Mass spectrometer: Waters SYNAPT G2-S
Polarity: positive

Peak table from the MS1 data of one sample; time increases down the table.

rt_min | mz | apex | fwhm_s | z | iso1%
8.77 | 174.090 | 4.2e2 | 104 | - | -
8.77 | 317.208 | 3.6e2 | 36 | - | -
8.77 | 132.056 | 3.5e2 | 76 | - | -
8.77 | 287.143 | 1.9e2 | 32 | - | -
8.85 | 295.187 | 1.8e3 | 28 | - | -
8.85 | 508.383 | 6.1e2 | 28 | - | -
8.85 | 473.308 | 4.9e2 | 28 | - | -
8.85 | 293.210 | 4.8e2 | 40 | - | -
8.85 | 304.299 | 2.4e2 | 28 | - | -
8.91 | 349.236 | 6.9e2 | 20 | - | -
8.91 | 233.077 | 6.4e2 | 87 | - | -
8.91 | 230.143 | 5.1e2 | 36 | - | -
8.91 | 325.197 | 4.2e2 | 43 | - | -
8.91 | 339.157 | 3.9e2 | 56 | - | -
8.91 | 324.809 | 2.5e2 | 36 | - | -
8.99 | 371.277 | 2.1e3 | 20 | - | -
8.99 | 550.431 | 1.4e3 | 24 | - | -
8.99 | 321.240 | 6.4e2 | 17 | - | -
8.99 | 343.223 | 6.0e2 | 32 | - | -
8.99 | 244.846 | 3.6e2 | 28 | - | -
8.99 | 241.181 | 2.0e2 | 37 | - | -
9.05 | 345.237 | 9.9e2 | 25 | - | -
9.05 | 329.189 | 4.1e2 | 20 | - | -
9.05 | 429.243 | 3.8e2 | 15 | - | -
9.05 | 152.023 | 3.7e2 | 35 | - | -
9.05 | 393.210 | 2.6e2 | 41 | - | -
9.11 | 311.219 | 1.1e3 | 40 | - | -
9.11 | 157.084 | 6.9e2 | 36 | - | -
9.11 | 420.882 | 4.9e2 | 36 | - | -
9.11 | 350.267 | 4.9e2 | 23 | - | -
9.11 | 455.344 | 2.7e2 | 20 | - | -
9.11 | 305.208 | 2.6e2 | 32 | - | -
9.11 | 271.115 | 2.3e2 | 48 | - | -
9.18 | 399.214 | 8.6e2 | 28 | - | -
9.18 | 663.467 | 4.7e2 | 32 | - | -
9.18 | 346.788 | 3.8e2 | 64 | - | -
9.18 | 308.207 | 3.2e2 | 33 | - | -
9.18 | 235.206 | 3.1e2 | 65 | - | -
9.18 | 302.079 | 3.0e2 | 41 | - | -
9.18 | 303.231 | 3.0e2 | 37 | - | -
9.18 | 592.811 | 2.3e2 | 35 | - | -
9.24 | 305.245 | 1.5e3 | 25 | - | -
9.24 | 307.225 | 6.6e2 | 45 | - | -
9.24 | 317.120 | 6.6e2 | 60 | - | -
9.24 | 136.049 | 5.8e2 | 107 | - | -
9.24 | 311.126 | 5.7e2 | 23 | - | -
9.24 | 242.248 | 5.2e2 | 25 | - | -
9.24 | 378.821 | 3.3e2 | 25 | - | -
9.24 | 317.211 | 3.0e2 | 33 | - | -
9.24 | 186.888 | 2.7e2 | 25 | - | -
9.24 | 379.245 | 2.6e2 | 25 | - | -
9.24 | 323.124 | 2.1e2 | 56 | - | -
9.32 | 473.344 | 2.0e3 | 21 | - | -
9.32 | 374.303 | 6.3e2 | 40 | - | -
9.32 | 138.055 | 6.1e2 | 36 | - | -
9.32 | 195.123 | 5.7e2 | 51 | - | -
9.32 | 251.127 | 5.3e2 | 56 | - | -
9.32 | 151.098 | 4.9e2 | 32 | - | -
9.32 | 389.265 | 4.5e2 | 20 | - | -
9.32 | 622.468 | 4.2e2 | 28 | - | -
9.32 | 405.173 | 3.9e2 | 64 | - | -
9.32 | 338.341 | 3.7e2 | 64 | - | -
9.32 | 589.429 | 2.3e2 | 28 | - | -
9.32 | 623.379 | 1.9e2 | 28 | - | -
9.32 | 387.237 | 1.6e2 | 40 | - | -
9.38 | 301.075 | 1.9e3 | 108 | - | -
9.38 | 224.030 | 9.4e2 | 63 | - | -
9.38 | 230.141 | 9.2e2 | 32 | - | -
9.38 | 407.276 | 7.4e2 | 25 | - | -
9.38 | 241.178 | 7.2e2 | 44 | - | -
9.38 | 207.110 | 6.9e2 | 184 | - | -
9.38 | 242.848 | 6.8e2 | 76 | - | -
9.38 | 684.202 | 4.1e2 | 64 | - | -
9.38 | 280.097 | 4.0e2 | 48 | - | -
9.38 | 359.205 | 4.0e2 | 59 | - | -
9.38 | 221.164 | 3.1e2 | 48 | - | -
9.38 | 200.237 | 3.1e2 | 32 | - | -
9.38 | 514.796 | 3.0e2 | 23 | - | -
9.38 | 442.303 | 2.5e2 | 36 | - | -
9.46 | 327.229 | 1.5e3 | 25 | - | -
9.46 | 199.181 | 1.1e3 | 119 | - | -
9.46 | 185.889 | 5.9e2 | 104 | - | -
9.46 | 114.092 | 4.8e2 | 76 | - | -
9.46 | 104.071 | 4.3e2 | 41 | - | -
9.46 | 221.116 | 4.0e2 | 64 | - | -
9.46 | 619.437 | 3.8e2 | 32 | - | -
9.46 | 235.131 | 3.4e2 | 60 | - | -
9.46 | 167.080 | 3.2e2 | 170 | - | -
9.46 | 524.824 | 3.2e2 | 61 | - | -
9.46 | 514.878 | 2.4e2 | 15 | - | -
9.46 | 391.280 | 2.4e2 | 40 | - | -
9.52 | 171.150 | 1.7e3 | 278 | - | -
9.52 | 332.331 | 7.5e2 | 79 | - | -
9.52 | 371.255 | 7.4e2 | 20 | - | -
9.52 | 220.112 | 6.4e2 | 91 | - | -
9.52 | 319.260 | 5.8e2 | 43 | - | -
9.52 | 707.489 | 5.0e2 | 20 | - | -
9.52 | 226.159 | 4.3e2 | 60 | - | -
9.52 | 178.123 | 3.9e2 | 45 | - | -
9.52 | 279.158 | 3.4e2 | 73 | - | -
